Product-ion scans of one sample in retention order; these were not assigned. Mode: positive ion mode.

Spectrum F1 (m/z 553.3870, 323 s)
strong (>30%): 211.134 407.282 357.192
medium (5-30%): 358.204 408.312 212.141 237.146 151.050 288.106 420.900 467.267 449.837 207.060 306.179

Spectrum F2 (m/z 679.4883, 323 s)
strong (>30%): 181.161 153.134 199.169 163.152 171.144
medium (5-30%): 135.123 257.109 201.068 129.061 154.133 239.097 217.178 189.078 139.151

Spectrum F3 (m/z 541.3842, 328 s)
strong (>30%): 395.281 371.203 357.193 225.153
medium (5-30%): 211.133 497.277 396.284 187.057 286.171 173.092 313.097 245.043 344.173 298.221

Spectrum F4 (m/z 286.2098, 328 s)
strong (>30%): 186.061 175.066 188.073 146.067
medium (5-30%): 187.067 159.068 147.072 201.083 200.056 174.058 176.077 172.074 198.096 140.054

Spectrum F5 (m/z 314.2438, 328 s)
strong (>30%): 186.056 175.065 188.074 202.087 161.130 158.150 273.146 184.079 199.093 215.087
medium (5-30%): 297.341 171.044 271.200 187.066

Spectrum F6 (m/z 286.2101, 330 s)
strong (>30%): 186.056 175.067 189.079 188.074 176.075
medium (5-30%): 202.088 159.065 284.328 146.057 198.097 201.077 174.054 258.187 147.073

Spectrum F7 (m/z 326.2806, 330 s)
strong (>30%): 159.070 184.079 185.080 172.072 173.084
medium (5-30%): 198.090 160.075 274.835 162.038 282.142 213.089 259.089 197.057 217.074

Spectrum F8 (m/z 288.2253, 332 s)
strong (>30%): 286.184 186.058 175.063 188.073
medium (5-30%): 176.066 147.073 189.083 159.077 130.071 160.920 198.096 131.069 200.111 203.097

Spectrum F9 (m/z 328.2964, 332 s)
strong (>30%): 326.250
medium (5-30%): 184.075 159.071 221.103 245.113 172.083 215.125 209.082 255.042 270.204 196.074 162.046 219.221 228.124

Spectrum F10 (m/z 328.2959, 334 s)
strong (>30%): 326.252 159.071 184.085
medium (5-30%): 160.056 185.081 172.075 158.994 223.089 201.077 227.099 203.080 111.003 173.093 198.088

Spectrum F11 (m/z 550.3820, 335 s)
strong (>30%): 407.280 211.131 357.190
medium (5-30%): 313.094 153.129 159.001 135.121 383.201 451.488 177.006 237.137 245.034 271.118 342.238

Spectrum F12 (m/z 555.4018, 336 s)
strong (>30%): 211.134 553.342 357.190 409.296 407.277 385.223
medium (5-30%): 410.298 212.138 237.155 383.212 169.053 358.194 104.995 198.136

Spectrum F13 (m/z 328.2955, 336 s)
strong (>30%): 326.249 185.087
medium (5-30%): 184.076 172.077 159.077 200.130 85.106 143.944 214.061 211.097 261.105 160.075 163.086 188.062

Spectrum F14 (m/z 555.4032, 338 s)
strong (>30%): 409.297 357.196 211.135
medium (5-30%): 410.303 358.203 187.060 553.345 239.169 385.225 169.048 463.376 198.088 240.169 199.103

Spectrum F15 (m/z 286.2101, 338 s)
strong (>30%): 175.067 186.060 146.064 188.076
medium (5-30%): 147.074 161.049 187.064 176.073 158.070 156.073 163.062 196.065 193.087 202.095

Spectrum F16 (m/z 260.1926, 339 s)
strong (>30%): 175.067 146.062 147.069
medium (5-30%): 186.049 159.066 130.071 177.082 246.163 216.924 160.072 258.169

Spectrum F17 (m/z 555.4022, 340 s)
strong (>30%): 409.293 357.191 211.133
medium (5-30%): 385.231 239.160 410.298 358.202 553.353 423.205 212.138 407.281 537.355 452.233
weak (<5%): 282.325

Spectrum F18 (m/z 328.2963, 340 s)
strong (>30%): 326.252
medium (5-30%): 159.070 172.085 191.037 301.081 160.040 123.087 217.075 303.041 225.112 293.945 184.080 199.067 112.972

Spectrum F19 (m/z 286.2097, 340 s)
strong (>30%): 186.059 175.062 146.066 188.069
medium (5-30%): 147.071 251.866 187.061 145.047 185.093 202.100 174.053 176.074 133.054 270.247

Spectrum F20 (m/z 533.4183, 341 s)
strong (>30%): 181.162 163.150 153.130 171.142
medium (5-30%): 135.118 199.170 111.085 200.179 136.123 164.156 154.132 155.135 97.103 121.101

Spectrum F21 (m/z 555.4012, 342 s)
strong (>30%): 357.194 211.136 409.298 239.167 410.294
medium (5-30%): 385.226 212.143 187.061 313.103 169.052 464.914 237.127 339.179 390.364

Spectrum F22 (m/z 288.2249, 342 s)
strong (>30%): 286.185 175.064 186.059
medium (5-30%): 176.066 147.073 188.074 146.057 212.126 174.059 148.072 212.052 83.090 172.077 209.258

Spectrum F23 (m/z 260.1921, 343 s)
strong (>30%): 175.066 244.170
medium (5-30%): 188.080 258.157 147.077 176.069 245.184 203.107 179.064 146.062 159.066 184.080

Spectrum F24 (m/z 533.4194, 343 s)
strong (>30%): 163.152 181.164 153.131
medium (5-30%): 171.140 199.169 135.122 111.118 154.138 97.097 95.091 139.114 182.165 227.817 486.321

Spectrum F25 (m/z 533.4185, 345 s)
strong (>30%): 153.132 181.163 163.152 199.172 171.141
medium (5-30%): 97.067 135.119 182.160 107.090 172.148 111.082 200.167 154.132 129.088

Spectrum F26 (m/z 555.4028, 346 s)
strong (>30%): 409.297 357.190 211.134
medium (5-30%): 385.223 239.164 410.299 187.064 358.196 169.053 212.132 85.036 371.210
weak (<5%): 179.149 386.225

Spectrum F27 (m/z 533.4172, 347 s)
strong (>30%): 153.130 181.162 163.152 199.174 171.140
medium (5-30%): 135.121 107.091 154.137 121.106 200.176 83.090 97.068 164.153 125.099

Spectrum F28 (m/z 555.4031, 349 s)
strong (>30%): 409.295 357.190 211.136 239.166 358.199 385.221
medium (5-30%): 187.060 212.138 410.297 169.046 221.103 324.043 201.014 410.891

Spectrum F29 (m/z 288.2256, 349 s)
strong (>30%): 186.059 286.184 175.063
medium (5-30%): 188.078 154.065 147.069 176.071 187.054 202.087 93.063 134.056 184.080 131.069 174.063

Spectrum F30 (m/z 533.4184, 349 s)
strong (>30%): 153.130 181.163 163.151 171.144 135.121 199.172
medium (5-30%): 154.136 320.314 143.112 277.154 125.104 85.068 71.057 97.065

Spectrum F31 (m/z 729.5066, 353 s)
strong (>30%): 315.109 437.324 531.281 438.332 583.394
medium (5-30%): 316.122 239.168 584.387 686.434 333.117 615.764 357.184 685.453 385.228

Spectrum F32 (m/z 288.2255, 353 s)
strong (>30%): 186.058 175.062 286.188 188.072 174.058
medium (5-30%): 176.078 146.064 187.067 198.087 185.075 159.062 172.076 201.084 202.072

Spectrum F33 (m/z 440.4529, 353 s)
strong (>30%): 340.327 283.266
medium (5-30%): 300.295 183.147 284.259 341.348 391.194 147.057 397.206 285.288 301.301 421.317 226.087 437.251

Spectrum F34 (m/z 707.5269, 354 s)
strong (>30%): 163.150 199.173 181.162
medium (5-30%): 153.125 379.284 200.172 227.204 147.065 239.083 209.191 111.079 83.089 169.057 228.220

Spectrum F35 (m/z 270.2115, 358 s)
strong (>30%): 184.080 128.058 159.073 81.074 131.076 186.092 185.084 146.062 260.157 230.160 258.156

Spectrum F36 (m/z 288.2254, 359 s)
strong (>30%): 286.183 186.061 175.066 202.086 184.079 188.074
medium (5-30%): 176.072 146.060 174.055 187.073 117.059 148.064 136.033 192.069

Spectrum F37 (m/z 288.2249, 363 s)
strong (>30%): 286.182 186.056 175.064
medium (5-30%): 188.074 159.074 146.065 185.075 148.079 216.229 196.996 130.070 133.053 200.065 117.073

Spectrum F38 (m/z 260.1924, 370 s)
strong (>30%): 175.067 188.070 187.059 176.072
medium (5-30%): 146.063 186.086 147.081 134.063 130.071

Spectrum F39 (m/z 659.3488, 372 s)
strong (>30%): 383.149 45.003 581.229 638.335 392.192 637.369 339.038 128.954 439.194 442.178 495.260 583.223

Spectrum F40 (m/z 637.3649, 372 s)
strong (>30%): 581.243 337.029 525.186 393.090 582.248
medium (5-30%): 147.119 394.095 526.193 583.253 469.115 261.000 338.025
weak (<5%): 239.051 610.778

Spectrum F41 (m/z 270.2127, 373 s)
strong (>30%): 159.068 172.078 130.013 184.072 168.090 214.117

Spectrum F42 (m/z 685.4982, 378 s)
strong (>30%): 312.748 349.241 233.079 184.105 497.267 257.081 373.287

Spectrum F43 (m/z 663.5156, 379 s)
strong (>30%): 495.265 551.328 439.200 383.137 607.393
medium (5-30%): 552.330 440.207 496.286 147.119 307.112 255.143 384.149 384.865 495.407

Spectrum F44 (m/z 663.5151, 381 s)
strong (>30%): 495.271 551.334 439.206 496.268 552.334
medium (5-30%): 383.150 607.395 440.226 608.402 661.488 327.075 553.337 363.173 302.221

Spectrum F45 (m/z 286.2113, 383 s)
strong (>30%): 186.060 175.070 202.090 200.076 216.100
medium (5-30%): 147.076 176.072 257.145 188.075 258.147 184.081 144.044 159.066 166.071

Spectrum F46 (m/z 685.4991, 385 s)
strong (>30%): 330.396 168.015 366.131 475.779 432.168 317.150 472.393 496.267 356.005 358.294 552.345

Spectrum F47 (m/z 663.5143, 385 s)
strong (>30%): 495.266 551.329 439.205 383.143 607.395
medium (5-30%): 496.262 440.209 552.326 608.402 363.162 553.348 610.383 302.221 398.084

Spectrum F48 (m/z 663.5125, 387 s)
strong (>30%): 495.268 551.332 439.203
medium (5-30%): 383.140 552.333 496.275 440.209 553.337 661.498 607.399 639.668 608.399 497.264 609.414

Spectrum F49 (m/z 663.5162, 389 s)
strong (>30%): 495.269 551.328 439.207 607.391 552.331 383.144
medium (5-30%): 440.197 496.271 661.495 497.264 334.999 307.111 553.339 327.079

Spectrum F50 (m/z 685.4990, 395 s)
strong (>30%): 354.807 683.422 143.020 608.384 272.052 596.245 123.115 329.169 552.336 609.454 315.222 665.478 441.216 675.165

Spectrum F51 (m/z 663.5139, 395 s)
strong (>30%): 495.268 551.327 439.205 496.272 383.142
medium (5-30%): 607.397 552.330 608.390 551.092 497.265 440.205 301.224 637.753 308.961

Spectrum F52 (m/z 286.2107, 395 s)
strong (>30%): 186.057 175.060
medium (5-30%): 188.074 146.064 202.090 160.088 147.075 159.070 162.062 176.074 149.074 174.058 199.093 229.136

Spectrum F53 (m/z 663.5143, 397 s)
strong (>30%): 495.273 551.331 439.205 607.386 496.276
medium (5-30%): 383.142 440.207 552.332 384.145 608.391 553.337 311.815 327.077 147.127

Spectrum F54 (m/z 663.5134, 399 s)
strong (>30%): 551.331 495.267 439.210 496.271 552.335 383.140 607.400
medium (5-30%): 608.404 327.081 440.211 497.270 307.115 510.004 553.335

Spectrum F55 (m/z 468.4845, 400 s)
strong (>30%): 368.357 311.295
medium (5-30%): 312.299 328.326 172.116 102.096 369.348 103.097 127.108 173.127 307.027 307.139 370.351

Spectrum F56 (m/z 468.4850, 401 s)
strong (>30%): 368.353 311.298
medium (5-30%): 369.352 328.317 312.301 103.099 102.096 322.827 172.113 370.362 177.150

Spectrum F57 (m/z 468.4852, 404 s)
strong (>30%): 368.356 172.114
medium (5-30%): 311.306 369.357 312.297 184.172 81.074 69.072 149.097 286.020 97.103 328.320 394.353 204.089

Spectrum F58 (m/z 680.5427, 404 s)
strong (>30%): 495.268 551.329 439.203 607.391 663.439
medium (5-30%): 664.433 552.332 383.153 440.204 327.087 496.269 608.391 441.198 642.930

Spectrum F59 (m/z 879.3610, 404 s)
strong (>30%): 471.106 473.102 172.121 217.109 472.106
medium (5-30%): 474.104 116.057 286.041
weak (<5%): 475.089 173.125 118.053 503.348 287.045 57.079

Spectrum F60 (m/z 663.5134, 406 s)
strong (>30%): 495.266 551.331 439.203 383.142 607.397
medium (5-30%): 440.205 496.273 552.336 327.079 608.399 384.151 497.273 251.053 553.336

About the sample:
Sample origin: Pseudomonas aeruginosa
Instrument: microTOF LC
Study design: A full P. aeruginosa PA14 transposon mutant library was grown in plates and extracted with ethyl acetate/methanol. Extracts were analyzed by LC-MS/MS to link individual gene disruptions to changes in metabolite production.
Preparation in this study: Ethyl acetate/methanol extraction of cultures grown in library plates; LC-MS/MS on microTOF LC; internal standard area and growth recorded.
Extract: ethyl acetate/methanol
Genotype: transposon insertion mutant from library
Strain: PA14
Project: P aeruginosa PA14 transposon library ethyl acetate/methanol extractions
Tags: proteomics
